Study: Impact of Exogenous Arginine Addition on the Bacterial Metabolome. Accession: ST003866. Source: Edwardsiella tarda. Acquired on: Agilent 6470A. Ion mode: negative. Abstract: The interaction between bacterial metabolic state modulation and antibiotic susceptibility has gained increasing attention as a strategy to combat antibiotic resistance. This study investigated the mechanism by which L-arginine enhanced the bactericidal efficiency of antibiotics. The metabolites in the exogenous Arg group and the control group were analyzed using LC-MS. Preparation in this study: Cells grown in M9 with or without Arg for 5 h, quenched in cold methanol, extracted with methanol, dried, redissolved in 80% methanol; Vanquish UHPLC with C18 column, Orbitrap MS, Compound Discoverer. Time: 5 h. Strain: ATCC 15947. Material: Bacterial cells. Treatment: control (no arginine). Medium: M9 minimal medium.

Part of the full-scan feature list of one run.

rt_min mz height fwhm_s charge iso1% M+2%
6.49 188.9507 1.9e6 4 - - -
6.49 355.9641 1.8e6 3 - - -
6.49 509.0049 1.2e6 62 - - -
6.49 585.0178 9.1e5 31 - - -
6.49 523.0393 8.7e5 19 - - -
6.49 482.9881 7.9e5 35 - - -
6.50 533.0050 1.8e6 48 - - -
6.50 476.9985 1.4e6 57 - - -
6.50 356.9788 1.0e6 26 - - -
6.50 140.9849 7.2e5 68 - - -
6.51 400.9854 1.5e6 42 - - -
6.51 545.0048 1.0e6 37 - - -
6.51 103.9190 6.4e5 7 - - -
6.52 251.1261 3.4e6 4 - - -
6.52 438.9819 7.7e5 32 - - -
6.53 396.9916 2.0e6 62 - - -
6.53 298.9759 1.3e6 24 - - -
6.53 482.2517 1.0e6 7 - - -
6.53 577.0110 8.5e5 31 - - -
6.53 518.9889 8.5e5 36 - - -
6.53 416.9795 7.5e5 28 - - -
6.53 540.9918 7.3e5 34 - - -
6.54 355.0001 3.2e6 42 - - -
6.54 537.0170 2.2e6 38 - - -
6.54 500.9987 2.0e6 47 - - -
6.54 551.0339 1.9e6 36 - - -
6.54 464.9980 1.8e6 57 - - -
6.54 533.0427 1.7e6 32 - - -
6.54 569.0245 1.7e6 38 - - -
6.54 475.0013 1.5e6 57 - - -
6.54 561.0380 1.5e6 36 - - -
6.54 552.2554 1.5e6 7 - - -
6.54 424.9859 1.4e6 41 - - -
6.54 392.9795 1.4e6 26 - - -
6.54 480.9918 1.3e6 50 - - -
6.54 366.9828 1.2e6 48 - - -
6.54 513.0359 1.1e6 41 - - -
6.54 565.0503 1.1e6 34 - - -
6.54 567.0280 9.8e5 39 - - -
6.54 615.0070 8.4e5 32 - - -
6.54 414.9820 8.2e5 31 - - -
6.54 135.0439 7.9e5 4 - - -
6.54 425.9089 6.4e5 11 - - -
6.54 241.0093 5.9e5 6 - - -
6.55 177.0911 2.7e6 4 - - -
6.55 535.0210 1.6e6 45 - - -
6.55 438.2258 1.5e6 10 - - -
6.55 463.1606 1.4e6 4 - - -
6.55 296.9784 1.0e6 13 - - -
6.55 365.8876 9.6e5 34 - - -
6.55 581.0026 8.0e5 11 - - -
6.55 130.9913 7.0e5 29 - - -
6.55 486.9823 6.6e5 34 - - -
6.56 362.9695 4.3e6 5 - - -
6.56 223.0277 1.9e6 10 - - -
6.57 213.1490 3.5e6 5 - - -
6.57 239.0592 1.9e6 11 - - -
6.57 517.0107 1.6e6 56 - - -
6.57 308.9784 8.7e5 11 - - -
6.57 547.0010 7.9e5 4 - - -
6.58 597.0183 1.3e6 38 - - -
6.59 256.1915 2.6e6 4 - - -
6.59 223.1334 2.6e6 4 - - -
6.59 267.1024 1.1e6 4 - - -
6.59 396.8906 9.1e5 85 - - -
6.59 236.9787 8.3e5 11 - - -
6.59 342.8722 7.3e5 69 - - -
6.59 572.9970 6.6e5 8 - - -
6.60 583.0416 1.4e6 32 - - -
6.60 593.0464 9.3e5 29 - - -
6.60 453.2257 8.6e5 4 - - -
6.60 661.0317 7.7e5 25 - - -
6.60 617.0256 6.6e5 5 - - -
6.61 248.0972 3.7e6 4 - - -
6.61 538.9944 7.0e5 36 - - -
6.61 439.8878 5.9e5 4 - - -
6.62 287.2225 1.2e6 7 - - -
6.62 502.9949 1.0e6 46 - - -
6.62 611.0365 9.6e5 31 - - -
6.62 583.0000 9.3e5 32 - - -
6.62 215.1646 8.5e5 3 - - -
6.62 597.0583 7.0e5 3 - - -
6.63 523.0012 1.7e6 50 - - -
6.63 531.0269 1.3e6 46 - - -
6.63 412.9857 1.3e6 57 - - -
6.63 523.2279 1.2e6 6 - - -
6.63 549.0178 1.1e6 41 - - -
6.63 550.9945 9.0e5 34 - - -
6.63 224.9948 6.5e5 3 - - -
6.63 589.0323 6.2e5 4 - - -
6.64 559.0219 1.1e6 40 - - -
6.64 344.9787 9.1e5 12 - - -
6.64 643.0427 8.2e5 28 - - -
6.64 615.0486 8.0e5 28 - - -
6.64 514.9943 7.7e5 38 - - -
6.64 525.0362 7.0e5 18 - - -
6.64 573.0155 6.9e5 5 - - -
6.65 506.9884 7.4e5 32 - - -
6.65 560.9958 6.2e5 4 - - -
6.66 377.1577 1.4e6 4 - - -
